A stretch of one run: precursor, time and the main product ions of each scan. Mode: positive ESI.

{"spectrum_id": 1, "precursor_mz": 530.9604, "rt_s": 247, "mz_values": [87.0411, 89.0573, 111.0407, 113.0576, 133.0827, 137.0562, 144.0745, 155.0667, 173.0744, 177.1082, 217.0995, 239.1456, 261.1286, 305.1538, 349.1793, 393.2066, 437.2314, 438.2370, 481.2582, 482.2622, 525.2833, 526.2872], "intensity_values": [154, 1000, 130, 102, 766, 96, 117, 138, 122, 266, 162, 114, 281, 411, 294, 511, 691, 158, 888, 209, 677, 190]}

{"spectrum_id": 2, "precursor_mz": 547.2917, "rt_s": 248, "mz_values": [87.0411, 89.0573, 99.0408, 111.0409, 113.0562, 131.0675, 133.0833, 177.1087, 180.1002, 261.1292, 305.1527, 349.1803, 393.2065, 437.2315, 438.2354, 481.2585, 482.2642, 525.2844, 526.2891, 545.2831, 545.6128, 547.2876], "intensity_values": [95, 438, 66, 94, 68, 62, 529, 186, 115, 124, 218, 221, 283, 393, 103, 485, 129, 440, 127, 313, 149, 1000]}

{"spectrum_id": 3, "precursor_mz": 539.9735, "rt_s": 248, "mz_values": [87.0413, 89.0571, 95.0472, 111.0423, 113.0568, 133.0835, 134.0844, 137.0560, 139.0711, 155.0660, 177.1096, 180.0985, 199.0931, 217.1026, 221.1351, 248.0053, 305.1528, 349.1823, 393.2040, 437.2342, 481.2571, 525.2887], "intensity_values": [253, 1000, 62, 118, 91, 974, 90, 67, 66, 125, 289, 64, 66, 80, 69, 131, 102, 111, 109, 237, 240, 177]}

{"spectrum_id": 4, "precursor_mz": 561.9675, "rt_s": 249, "mz_values": [87.0417, 89.0569, 133.0831, 144.0742, 152.0277, 177.1089, 217.1021, 240.0266, 279.0376, 297.0487, 305.1521, 349.1797, 393.2050, 437.2322, 438.2368, 481.2581, 482.2637, 525.2852, 526.2872, 559.9558, 560.2908, 561.9652], "intensity_values": [98, 421, 573, 79, 85, 148, 85, 109, 146, 535, 125, 230, 306, 323, 76, 418, 121, 415, 79, 204, 231, 1000]}

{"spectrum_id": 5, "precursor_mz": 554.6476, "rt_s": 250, "mz_values": [87.0410, 89.0572, 111.0403, 113.0565, 124.0755, 133.0825, 134.0855, 137.0580, 155.0674, 162.1090, 177.1096, 180.0995, 199.0929, 217.1017, 243.1159, 349.1796, 393.2069, 437.2316, 481.2592, 482.2677, 525.2838, 526.2838], "intensity_values": [86, 947, 221, 135, 77, 1000, 116, 91, 129, 78, 380, 76, 82, 85, 82, 95, 126, 224, 214, 85, 323, 80]}

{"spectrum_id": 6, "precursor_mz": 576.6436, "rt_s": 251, "mz_values": [89.0567, 95.0474, 111.0402, 133.0824, 166.0863, 177.1098, 217.1001, 261.1288, 305.1526, 349.1793, 393.2056, 394.2145, 437.2330, 438.2354, 481.2578, 482.2562, 525.2853, 526.2891, 569.3106, 574.6332, 574.9703, 576.6385], "intensity_values": [412, 53, 69, 350, 56, 126, 97, 122, 92, 121, 240, 54, 269, 74, 374, 60, 286, 93, 245, 260, 193, 1000]}

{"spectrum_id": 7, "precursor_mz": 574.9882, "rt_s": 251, "mz_values": [87.0413, 89.0576, 133.0830, 146.0915, 173.0744, 177.1096, 217.1013, 261.1271, 305.1554, 349.1788, 350.1868, 393.2031, 437.2317, 438.2384, 479.2441, 481.2582, 482.2587, 525.2836, 526.2848, 569.3143, 570.3156, 573.2977], "intensity_values": [418, 875, 1000, 187, 165, 455, 299, 361, 347, 266, 182, 551, 972, 218, 176, 623, 240, 743, 282, 660, 241, 309]}

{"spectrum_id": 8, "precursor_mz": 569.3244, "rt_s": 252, "mz_values": [81.0319, 87.0421, 89.0575, 91.0446, 95.0472, 99.0401, 111.0414, 133.0823, 134.0856, 137.0584, 141.0146, 163.0573, 175.0922, 177.1074, 180.0997, 305.1574, 349.1797, 393.2110, 437.2331, 444.0894, 481.2632, 525.2887], "intensity_values": [98, 277, 1000, 132, 146, 98, 164, 980, 121, 144, 101, 138, 97, 262, 118, 135, 102, 129, 100, 280, 160, 158]}

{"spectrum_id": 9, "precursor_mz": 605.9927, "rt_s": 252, "mz_values": [87.0411, 89.0576, 133.0821, 144.0741, 177.1095, 180.0976, 301.1520, 303.1676, 315.1288, 317.1499, 349.1784, 358.1752, 393.2021, 437.2384, 438.2360, 464.2154, 481.2594, 525.2866, 569.3102, 603.9876, 604.3204, 605.9901], "intensity_values": [59, 96, 119, 57, 89, 287, 46, 196, 76, 49, 70, 54, 74, 83, 51, 61, 135, 132, 120, 263, 199, 1000]}

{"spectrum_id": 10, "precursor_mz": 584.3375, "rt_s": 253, "mz_values": [89.0569, 133.0830, 137.0560, 149.0575, 177.1070, 180.0978, 242.0673, 299.1724, 349.1836, 392.1928, 393.2020, 421.2345, 437.2338, 464.2152, 465.2274, 466.2251, 481.2609, 525.2861, 526.2839, 529.1409, 547.1603, 569.3093], "intensity_values": [666, 1000, 136, 129, 304, 147, 143, 313, 141, 123, 230, 149, 164, 591, 226, 132, 431, 349, 129, 144, 160, 195]}

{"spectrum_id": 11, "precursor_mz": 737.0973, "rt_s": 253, "mz_values": [87.0412, 89.0566, 131.0677, 133.0832, 134.0864, 137.0573, 155.0675, 177.1100, 221.1356, 239.1472, 261.1255, 283.1714, 305.1530, 327.1988, 349.1816, 371.2281, 393.2060, 437.2343, 481.2610, 525.2864, 526.2844, 569.3137], "intensity_values": [180, 708, 144, 1000, 100, 99, 87, 401, 122, 161, 102, 124, 149, 122, 169, 92, 221, 305, 234, 113, 89, 176]}

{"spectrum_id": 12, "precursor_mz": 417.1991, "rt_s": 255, "mz_values": [126.0886, 160.0729, 162.0886, 166.0833, 180.0984, 186.0870, 193.1075, 204.1038, 218.0766, 219.0832, 220.0897, 221.0987, 232.0932, 233.0982, 264.1205, 291.1079, 292.1147, 293.1179, 295.1417, 343.1610, 344.1682, 414.3307], "intensity_values": [144, 68, 66, 114, 155, 65, 52, 70, 72, 65, 74, 69, 376, 138, 74, 50, 1000, 188, 96, 130, 86, 58]}

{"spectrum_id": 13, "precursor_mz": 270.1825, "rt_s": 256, "mz_values": [105.0322, 115.0507, 123.0391, 133.0628, 143.0463, 147.0394, 151.0971, 152.1038, 161.0567, 168.0793, 171.0409, 189.0514, 212.1039, 226.1550, 270.1811], "intensity_values": [51, 246, 333, 191, 180, 256, 75, 115, 326, 92, 143, 1000, 100, 169, 194]}

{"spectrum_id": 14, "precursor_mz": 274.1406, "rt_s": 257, "mz_values": [69.0683, 105.0677, 112.0728, 115.0514, 116.0535, 119.0457, 123.0416, 133.0618, 143.0467, 147.0404, 148.0452, 150.0880, 151.0963, 152.1014, 161.0557, 162.0592, 171.0411, 172.0438, 189.0518, 190.0536, 246.1488, 274.1406], "intensity_values": [23, 55, 36, 270, 27, 42, 252, 178, 227, 255, 25, 28, 129, 56, 243, 28, 223, 20, 1000, 92, 23, 168]}

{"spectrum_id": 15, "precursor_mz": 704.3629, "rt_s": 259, "mz_values": [166.0837, 180.1006, 217.1154, 301.1480, 303.1668, 343.1631, 412.1868, 437.1660, 438.1697, 454.1950, 455.2018, 456.1996, 507.2582, 508.2615, 509.2673, 537.2704, 579.2753, 580.2866, 581.2894, 582.2906, 702.3500, 704.3623], "intensity_values": [18, 23, 87, 23, 21, 21, 34, 59, 51, 176, 197, 39, 335, 125, 54, 49, 66, 321, 136, 42, 45, 1000]}

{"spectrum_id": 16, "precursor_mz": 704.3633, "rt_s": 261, "mz_values": [86.0946, 89.0566, 101.0556, 112.0482, 120.0778, 133.0819, 136.0756, 166.0818, 177.1125, 180.0984, 229.1510, 277.1184, 303.1665, 344.1709, 454.1880, 460.1838, 507.2576, 580.2893, 581.2946, 582.2881, 702.3625, 704.3602], "intensity_values": [258, 138, 139, 147, 264, 182, 182, 210, 185, 766, 142, 388, 361, 150, 154, 151, 311, 589, 274, 141, 222, 1000]}

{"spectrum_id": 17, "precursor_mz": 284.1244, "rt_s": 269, "mz_values": [91.0518, 92.0577, 103.0510, 110.0674, 120.0776, 121.0805, 166.0847], "intensity_values": [324, 52, 96, 35, 1000, 139, 99]}

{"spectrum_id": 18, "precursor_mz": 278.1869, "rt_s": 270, "mz_values": [91.0518, 105.0670, 115.0513, 117.0670, 129.0670, 141.0670, 155.0822, 178.0747, 179.0819, 191.0824, 192.0879, 193.0969, 203.0821, 204.0893, 205.0977, 206.1017, 217.0981, 218.1057, 219.1093, 233.1290, 234.1323, 278.1865], "intensity_values": [481, 583, 122, 710, 224, 94, 390, 281, 355, 1000, 263, 166, 274, 305, 561, 77, 112, 684, 118, 920, 131, 521]}

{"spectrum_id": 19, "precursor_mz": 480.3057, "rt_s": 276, "mz_values": [86.0924, 104.1033, 105.1076, 124.0732, 124.9965, 184.0695, 185.0685, 253.1387, 293.1764, 303.1793, 320.1104, 343.1577, 359.1560, 360.1634, 371.1886, 416.2823, 443.2291, 477.3115, 478.2484, 478.3197], "intensity_values": [83, 443, 46, 68, 93, 1000, 51, 42, 53, 41, 46, 46, 270, 61, 43, 42, 54, 95, 60, 80]}

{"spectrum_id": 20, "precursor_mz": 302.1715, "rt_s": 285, "mz_values": [84.0780, 86.0936, 112.0729, 123.0407, 131.0460, 138.0887, 141.0667, 149.0565, 151.0966, 164.1039, 169.0614, 178.1180, 179.1274, 180.1318, 187.0724, 189.0886, 197.0562, 215.0664, 215.1162, 243.1459, 244.1491, 302.1711], "intensity_values": [68, 66, 544, 1000, 132, 165, 334, 90, 62, 220, 500, 64, 302, 87, 91, 65, 119, 173, 66, 349, 120, 815]}

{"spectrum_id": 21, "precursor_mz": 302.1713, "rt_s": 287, "mz_values": [112.0716, 123.0410, 124.0428, 124.0718, 138.0870, 141.0671, 148.0724, 164.1033, 166.0845, 169.0617, 178.1192, 179.1271, 197.0555, 215.1143, 226.1194, 227.1161, 228.1216, 229.1288, 230.1369, 243.1460, 244.1482, 302.1710], "intensity_values": [353, 602, 63, 77, 156, 107, 76, 116, 95, 263, 87, 262, 63, 192, 79, 96, 87, 131, 117, 1000, 151, 565]}

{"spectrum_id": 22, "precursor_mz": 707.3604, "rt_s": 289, "mz_values": [290.0975, 292.1139, 343.1625, 344.1681, 345.1725, 415.1815, 455.1782, 456.1838, 457.1902, 468.2462, 469.2530, 470.2592, 579.2464, 580.2612, 581.2656, 582.2733, 593.3268, 594.3311, 595.3414, 704.3349, 705.3441, 707.3568], "intensity_values": [185, 192, 300, 712, 203, 93, 354, 280, 94, 307, 271, 180, 173, 870, 408, 115, 1000, 433, 261, 152, 588, 136]}

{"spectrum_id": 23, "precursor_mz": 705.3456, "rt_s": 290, "mz_values": [290.0995, 292.1153, 343.1614, 344.1689, 415.1794, 453.1630, 454.1702, 455.1777, 456.1840, 457.1909, 468.2415, 469.2511, 470.2573, 578.2439, 579.2502, 580.2610, 581.2647, 593.3292, 594.3334, 595.3466, 703.3268, 705.3430], "intensity_values": [259, 302, 227, 683, 141, 185, 190, 677, 411, 131, 235, 298, 195, 587, 228, 863, 375, 1000, 393, 253, 244, 583]}

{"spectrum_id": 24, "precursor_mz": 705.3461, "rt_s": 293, "mz_values": [290.0996, 292.1143, 343.1595, 344.1707, 396.1586, 412.1614, 415.1813, 437.1680, 439.1835, 455.1767, 456.1835, 457.1873, 458.1917, 562.2551, 564.2598, 580.2615, 581.2653, 582.2731, 583.2775, 593.3303, 595.3477, 705.3439], "intensity_values": [119, 131, 40, 47, 30, 35, 42, 43, 48, 429, 344, 120, 30, 34, 41, 1000, 468, 165, 36, 81, 36, 619]}

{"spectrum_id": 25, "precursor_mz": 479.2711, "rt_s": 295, "mz_values": [104.1048, 123.0520, 124.9975, 144.0771, 146.0588, 148.0703, 160.0686, 164.0676, 184.0706, 250.1730, 255.0951, 286.2122, 287.2146, 312.1975, 330.1992, 331.2047, 418.2534, 419.2617, 444.2321, 462.2402, 463.2451, 479.2650], "intensity_values": [389, 479, 112, 89, 67, 116, 65, 95, 1000, 74, 277, 382, 205, 83, 209, 83, 734, 137, 69, 119, 88, 124]}

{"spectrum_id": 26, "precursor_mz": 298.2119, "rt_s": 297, "mz_values": [168.0779, 169.0790, 170.0920, 182.0957, 196.1093, 212.1041, 213.1051, 252.1231, 253.1735, 254.1864, 255.1908, 280.2043, 298.2127], "intensity_values": [69, 17, 21, 13, 12, 80, 21, 11, 14, 368, 92, 16, 1000]}

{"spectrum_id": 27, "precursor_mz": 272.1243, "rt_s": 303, "mz_values": [115.0511, 116.0544, 135.0407, 136.0443, 137.0802, 143.0459, 144.0492, 159.0403, 171.0407, 172.0441, 173.0563, 201.0509, 202.0547, 272.1237], "intensity_values": [334, 28, 482, 38, 42, 291, 34, 76, 275, 39, 108, 1000, 113, 114]}

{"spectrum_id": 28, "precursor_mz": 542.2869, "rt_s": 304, "mz_values": [103.0365, 142.0214, 162.1090, 163.1125, 201.0506, 272.1248, 273.1279, 339.1721, 348.2060, 361.2127, 362.2195, 363.2321, 377.2402, 378.2449, 381.1827, 403.2280, 420.2240, 421.2303, 422.2386, 461.3213, 483.2112, 484.2127], "intensity_values": [51, 74, 1000, 98, 96, 344, 38, 60, 74, 41, 93, 33, 86, 33, 70, 33, 347, 217, 141, 24, 100, 30]}

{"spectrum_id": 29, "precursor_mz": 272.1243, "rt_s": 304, "mz_values": [98.0585, 103.0500, 115.0512, 116.0545, 117.0647, 135.0406, 136.0434, 137.0799, 143.0451, 144.0500, 159.0404, 171.0415, 172.0454, 173.0568, 201.0513, 202.0544, 272.1237], "intensity_values": [26, 26, 358, 43, 28, 601, 28, 38, 394, 37, 93, 385, 24, 116, 1000, 128, 108]}

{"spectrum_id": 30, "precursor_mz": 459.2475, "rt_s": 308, "mz_values": [91.0526, 95.0830, 97.0608, 103.0362, 131.0799, 133.0966, 134.0955, 162.1089, 163.1119, 165.1203, 197.1316, 215.1082, 251.1760, 298.1441, 311.1958, 315.1649, 400.1734, 401.1808, 402.1747, 414.2612], "intensity_values": [34, 68, 62, 72, 39, 31, 31, 1000, 89, 35, 36, 32, 30, 104, 30, 137, 161, 46, 40, 47]}

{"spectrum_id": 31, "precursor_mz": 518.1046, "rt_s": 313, "mz_values": [84.0431, 95.0779, 130.0467, 135.1132, 145.0981, 148.0572, 162.1082, 201.1598, 211.1452, 215.1745, 225.1607, 229.1559, 230.1006, 321.2540, 339.2629, 343.0880, 387.0895, 413.2338, 467.2637, 486.3148, 487.3182, 515.3315], "intensity_values": [73, 72, 195, 83, 103, 999, 95, 97, 99, 209, 159, 174, 91, 374, 504, 78, 77, 71, 99, 1000, 136, 113]}

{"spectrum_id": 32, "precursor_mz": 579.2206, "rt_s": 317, "mz_values": [151.0327, 289.1501, 297.1145, 491.2952, 561.3740, 576.2683, 576.3372, 577.2050, 577.3387, 579.2212], "intensity_values": [37, 52, 31, 27, 33, 25, 115, 300, 70, 1000]}

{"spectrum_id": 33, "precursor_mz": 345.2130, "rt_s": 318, "mz_values": [123.0510, 146.0568, 147.0531, 160.0602, 161.0677, 162.0507, 170.0552, 172.0360, 184.0723, 185.0724, 187.0829, 199.0847, 201.0623, 205.0566, 206.0644, 216.0629, 219.0727, 284.1967, 285.1924, 286.1953, 327.2020, 345.2137], "intensity_values": [49, 319, 184, 65, 128, 110, 97, 48, 144, 95, 88, 53, 54, 66, 200, 97, 159, 399, 1000, 152, 42, 283]}

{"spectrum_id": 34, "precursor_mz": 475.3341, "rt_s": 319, "mz_values": [121.0977, 133.0961, 145.0932, 157.1021, 246.1185, 299.1312, 373.2291, 392.1843, 395.2267, 397.2636, 431.2439, 432.2282, 449.2524, 452.2180, 454.2870, 455.2820, 472.2981, 473.3033, 475.3339], "intensity_values": [19, 20, 21, 19, 18, 31, 20, 29, 21, 57, 138, 27, 83, 34, 33, 36, 542, 331, 1000]}

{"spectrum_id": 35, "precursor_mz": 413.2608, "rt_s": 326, "mz_values": [121.0987, 159.1105, 161.1291, 173.1290, 188.1481, 209.1116, 339.2672, 357.2726, 358.2941, 367.2936, 368.3124, 370.0916, 388.0997, 411.2641, 413.2610], "intensity_values": [23, 20, 42, 19, 21, 18, 18, 28, 19, 19, 17, 63, 36, 254, 1000]}

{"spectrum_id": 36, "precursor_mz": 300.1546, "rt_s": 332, "mz_values": [81.0684, 103.0502, 124.0733, 131.0455, 132.0472, 135.0388, 135.1117, 139.0956, 161.0563, 162.0609, 162.9137, 258.0248, 286.0183], "intensity_values": [44, 224, 120, 1000, 120, 45, 43, 53, 151, 53, 48, 115, 62]}

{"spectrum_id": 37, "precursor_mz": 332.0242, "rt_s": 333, "mz_values": [183.0637, 184.0710, 185.0594, 201.0316, 217.0241, 218.0316, 219.0357, 220.0285, 227.9978, 232.0518, 233.0594, 235.0555, 238.0425, 248.0049, 250.0104, 251.0504, 252.0583, 253.0047, 253.0659, 260.0041, 266.0129, 268.0244], "intensity_values": [266, 527, 224, 147, 250, 247, 167, 211, 194, 179, 345, 219, 204, 1000, 275, 122, 122, 137, 136, 165, 282, 134]}

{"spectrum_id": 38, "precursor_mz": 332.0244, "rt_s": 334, "mz_values": [183.0636, 184.0710, 185.0601, 201.0311, 213.0533, 215.0497, 217.0245, 218.0319, 219.0248, 220.0282, 227.9976, 232.0522, 233.0597, 235.0555, 238.0424, 239.9978, 248.0049, 250.0071, 252.0578, 253.0053, 260.0038, 266.0132], "intensity_values": [358, 602, 291, 176, 130, 130, 267, 283, 167, 255, 268, 211, 340, 232, 257, 154, 1000, 294, 131, 154, 193, 289]}

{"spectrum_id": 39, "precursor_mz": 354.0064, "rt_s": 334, "mz_values": [93.0667, 95.0819, 105.0669, 107.0815, 109.0977, 119.0816, 121.0977, 133.0969, 135.1128, 145.0978, 147.1122, 149.1282, 159.1140, 161.1285, 175.1435, 185.1273, 187.1445, 211.1426, 215.1747, 247.1637, 261.1815, 309.2533], "intensity_values": [332, 403, 428, 558, 813, 828, 440, 568, 922, 869, 1000, 795, 334, 700, 377, 348, 336, 467, 588, 493, 657, 744]}

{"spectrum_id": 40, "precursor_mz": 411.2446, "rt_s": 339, "mz_values": [145.0973, 195.0441, 214.0423, 215.0512, 230.0115, 235.0536, 248.0234, 249.0124, 250.0183, 252.0152, 259.0394, 270.0227, 281.0005, 294.0095, 314.0127, 351.9632, 369.9735, 387.9794, 389.9756, 395.2902, 405.9885, 411.2452], "intensity_values": [14, 30, 18, 32, 18, 16, 19, 23, 57, 17, 14, 16, 15, 20, 16, 27, 18, 25, 21, 37, 15, 1000]}

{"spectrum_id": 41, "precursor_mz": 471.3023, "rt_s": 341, "mz_values": [179.1378, 288.0441, 445.2223, 469.2852, 471.3016], "intensity_values": [13, 17, 22, 124, 1000]}

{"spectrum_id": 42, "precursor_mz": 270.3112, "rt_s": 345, "mz_values": [85.0996, 158.1851, 184.2021, 186.2166, 187.1947, 187.2179, 270.3104], "intensity_values": [40, 51, 64, 635, 42, 110, 1000]}

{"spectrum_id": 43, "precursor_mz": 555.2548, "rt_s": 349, "mz_values": [189.1600, 250.0999, 276.1181, 290.1289, 292.1452, 316.1063, 316.1419, 318.1581, 412.1811, 420.1936, 421.1927, 422.2103, 440.2204, 441.2196, 446.1718, 447.1738, 466.1953, 496.2426, 511.2219, 537.2394, 553.2037, 555.2524], "intensity_values": [26, 103, 31, 104, 71, 35, 58, 25, 56, 184, 55, 46, 159, 40, 154, 35, 54, 29, 51, 28, 33, 1000]}

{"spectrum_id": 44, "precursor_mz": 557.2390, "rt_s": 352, "mz_values": [250.0984, 251.1003, 276.1130, 278.1281, 290.1290, 291.1341, 292.1447, 293.1485, 316.1087, 316.1425, 318.1602, 402.1795, 420.1905, 421.1916, 438.2014, 439.2039, 440.2111, 446.1676, 464.1812, 465.1795, 555.2560, 557.2365], "intensity_values": [444, 86, 71, 123, 740, 168, 771, 189, 137, 153, 129, 75, 325, 92, 1000, 336, 103, 121, 302, 94, 75, 622]}

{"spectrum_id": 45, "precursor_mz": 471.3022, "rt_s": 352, "mz_values": [135.1115, 175.1438, 236.2325, 395.2143, 413.2287, 417.2676, 431.2397, 437.2574, 449.2512, 469.2876, 469.3242, 471.3029], "intensity_values": [32, 32, 33, 37, 35, 34, 57, 49, 38, 68, 44, 1000]}

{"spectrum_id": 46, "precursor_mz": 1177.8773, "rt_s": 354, "mz_values": [339.2630, 340.2661, 357.2737, 358.2766, 359.2798, 375.2835, 376.2871, 393.2940, 767.5743, 768.5772, 785.5844, 786.5880, 787.5914], "intensity_values": [93, 23, 1000, 397, 50, 285, 74, 32, 47, 25, 243, 130, 34]}

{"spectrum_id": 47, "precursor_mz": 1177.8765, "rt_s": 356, "mz_values": [339.2624, 357.2734, 358.2768, 359.2798, 375.2838, 376.2873, 767.5744, 785.5840, 786.5869], "intensity_values": [59, 1000, 248, 31, 153, 37, 20, 96, 51]}

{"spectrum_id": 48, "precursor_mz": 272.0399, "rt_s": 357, "mz_values": [167.0697, 168.0763, 169.0793, 186.2180, 188.0214, 202.0365, 203.0442, 212.0042, 216.0577, 217.0650, 220.0097, 222.0477, 224.0025, 232.0098, 234.0091, 236.0642, 237.0094, 237.0705, 244.0081, 252.0320, 270.3106, 272.0392], "intensity_values": [173, 1000, 68, 226, 146, 139, 229, 51, 58, 104, 61, 224, 93, 289, 69, 151, 62, 319, 179, 106, 604, 317]}

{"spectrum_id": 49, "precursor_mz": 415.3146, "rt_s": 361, "mz_values": [95.0824, 105.0669, 107.0823, 119.0815, 131.0823, 133.0969, 145.0971, 147.1126, 159.1136, 161.1271, 171.1131, 173.1290, 199.1446, 213.1588, 227.1767, 239.1745, 241.1914, 254.2001, 255.2042, 303.2268, 397.3045, 398.3075], "intensity_values": [94, 111, 161, 116, 97, 205, 294, 162, 252, 128, 159, 125, 129, 184, 145, 97, 132, 109, 175, 111, 1000, 359]}

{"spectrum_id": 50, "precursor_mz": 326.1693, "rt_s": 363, "mz_values": [70.0602, 98.0570, 103.0509, 124.0705, 131.0457, 132.0475, 135.0386, 136.0712, 150.0870, 151.0939, 161.0554, 162.0588, 164.1035, 165.1106, 166.1155, 227.1024, 326.1689], "intensity_values": [26, 541, 172, 32, 1000, 37, 33, 53, 346, 24, 295, 40, 63, 593, 56, 23, 129]}

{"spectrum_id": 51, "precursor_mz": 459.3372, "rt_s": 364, "mz_values": [126.0166, 130.0463, 159.1158, 163.1436, 457.3204, 459.3353], "intensity_values": [49, 42, 37, 34, 104, 1000]}

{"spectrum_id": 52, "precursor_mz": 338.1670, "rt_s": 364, "mz_values": [337.1939, 337.2291, 338.1670], "intensity_values": [47, 42, 1000]}

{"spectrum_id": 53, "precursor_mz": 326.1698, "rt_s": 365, "mz_values": [98.0567, 99.0569, 103.0505, 122.0613, 122.0897, 124.0722, 131.0455, 132.0485, 135.0411, 137.0791, 150.0872, 151.0915, 161.0558, 164.1015, 165.1101, 166.1153, 264.0649, 273.0707, 326.1693], "intensity_values": [727, 32, 353, 23, 32, 75, 1000, 56, 40, 44, 402, 43, 252, 60, 585, 35, 30, 23, 92]}

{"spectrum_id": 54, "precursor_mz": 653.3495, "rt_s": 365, "mz_values": [338.1671, 339.1703, 339.2454, 340.2489], "intensity_values": [273, 61, 1000, 151]}

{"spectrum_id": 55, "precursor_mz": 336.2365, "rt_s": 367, "mz_values": [67.0515, 81.0632, 95.0817, 101.0566, 109.0998, 123.1172, 133.0977, 141.1258, 147.1134, 175.1450, 195.0637, 211.0604, 213.0749, 229.0706, 307.1881, 319.1862, 320.1922, 325.2010], "intensity_values": [333, 689, 1000, 292, 311, 419, 296, 386, 352, 667, 483, 412, 352, 300, 625, 738, 431, 363]}

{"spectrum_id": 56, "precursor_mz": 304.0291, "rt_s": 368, "mz_values": [184.0322, 200.0669, 223.0550, 233.9888, 234.0266, 235.0341, 240.0231, 240.0576, 248.0034, 249.0056, 250.0013, 254.2788, 257.9877, 268.0530, 269.0597, 275.9976, 277.0035, 277.9961, 284.2903, 289.0038, 302.0129, 304.0294], "intensity_values": [36, 14, 13, 13, 29, 18, 10, 36, 128, 12, 30, 18, 11, 19, 11, 46, 21, 11, 13, 21, 13, 1000]}

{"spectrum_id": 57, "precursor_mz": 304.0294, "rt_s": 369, "mz_values": [91.0512, 184.0314, 200.0674, 212.2320, 222.0489, 233.9897, 234.0260, 235.0338, 240.0578, 248.0031, 249.0099, 250.0033, 254.2789, 263.9963, 268.0523, 269.0629, 275.9989, 277.0062, 277.9943, 284.2881, 289.0067, 304.0295], "intensity_values": [22, 24, 15, 15, 14, 16, 38, 32, 49, 130, 14, 27, 18, 14, 32, 16, 53, 11, 16, 26, 24, 1000]}

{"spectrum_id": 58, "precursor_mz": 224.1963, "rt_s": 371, "mz_values": [67.0509, 79.0507, 81.0306, 81.0663, 84.0408, 95.0463, 95.0823, 96.0404, 98.0574, 105.0666, 109.0634, 109.0973, 112.0723, 123.1126, 126.0872, 133.0958, 140.1015, 151.1079, 154.1173, 168.1338, 169.1383, 224.1960], "intensity_values": [102, 62, 236, 253, 79, 214, 71, 48, 254, 52, 92, 156, 99, 102, 110, 55, 53, 133, 60, 668, 46, 1000]}

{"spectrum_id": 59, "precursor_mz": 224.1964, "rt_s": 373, "mz_values": [67.0503, 69.0663, 79.0512, 81.0303, 81.0676, 83.0464, 83.0828, 91.0523, 95.0449, 98.0559, 101.9442, 107.0820, 109.0619, 109.0975, 112.0695, 123.1138, 126.1241, 133.0967, 151.1079, 154.1187, 168.1340, 224.1957], "intensity_values": [181, 75, 58, 505, 259, 89, 77, 129, 306, 209, 68, 122, 93, 219, 69, 67, 64, 63, 266, 234, 546, 1000]}

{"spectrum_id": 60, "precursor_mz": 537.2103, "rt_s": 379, "mz_values": [250.0943, 384.1657, 386.1069, 393.0954, 402.1039, 403.1099, 404.1131, 406.1795, 407.1094, 408.1145, 417.1654, 418.1747, 428.1541, 429.1599, 494.1544, 495.1592, 496.1618, 497.1638, 519.2041, 535.2335, 537.2090], "intensity_values": [22, 40, 33, 23, 321, 87, 33, 28, 97, 23, 61, 71, 73, 34, 1000, 543, 64, 21, 43, 42, 729]}

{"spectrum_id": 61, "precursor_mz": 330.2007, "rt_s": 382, "mz_values": [98.0569, 131.0442, 135.0400, 136.0434, 154.1185, 208.1655, 229.1158, 330.2003], "intensity_values": [101, 35, 1000, 85, 21, 31, 23, 111]}

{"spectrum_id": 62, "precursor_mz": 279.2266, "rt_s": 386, "mz_values": [67.0522, 79.0508, 81.0670, 82.0698, 91.0526, 93.0664, 95.0818, 96.0851, 105.0674, 107.0826, 109.0971, 117.0653, 119.0836, 121.0989, 123.1147, 131.0814, 135.1129, 145.0976, 147.1098, 149.0888, 149.1298, 173.1295], "intensity_values": [480, 131, 972, 64, 66, 193, 1000, 147, 63, 107, 353, 88, 88, 135, 128, 189, 155, 171, 61, 58, 56, 92]}

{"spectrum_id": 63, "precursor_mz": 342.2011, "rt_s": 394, "mz_values": [86.0929, 98.0939, 103.0507, 112.0715, 124.1106, 131.0463, 135.0404, 136.0434, 138.0873, 145.0596, 154.1170, 157.0602, 159.0393, 159.0770, 161.0551, 187.0709, 199.1084, 220.1655, 229.1183, 230.1218, 314.2066, 342.2010], "intensity_values": [44, 37, 27, 69, 23, 133, 1000, 72, 77, 33, 22, 26, 34, 26, 98, 35, 63, 39, 135, 25, 30, 360]}

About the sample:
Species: Homo sapiens
Acquired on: maXis
Preparation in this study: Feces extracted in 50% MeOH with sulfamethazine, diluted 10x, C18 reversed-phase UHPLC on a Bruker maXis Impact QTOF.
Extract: 50% methanol
Material: feces
Clinical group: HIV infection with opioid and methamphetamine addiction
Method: C18 RP-UHPLC, Bruker maXis Impact
Treatment: no buffer
Title: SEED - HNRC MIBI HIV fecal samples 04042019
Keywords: CMI, SEED, HIV, fecal, Human
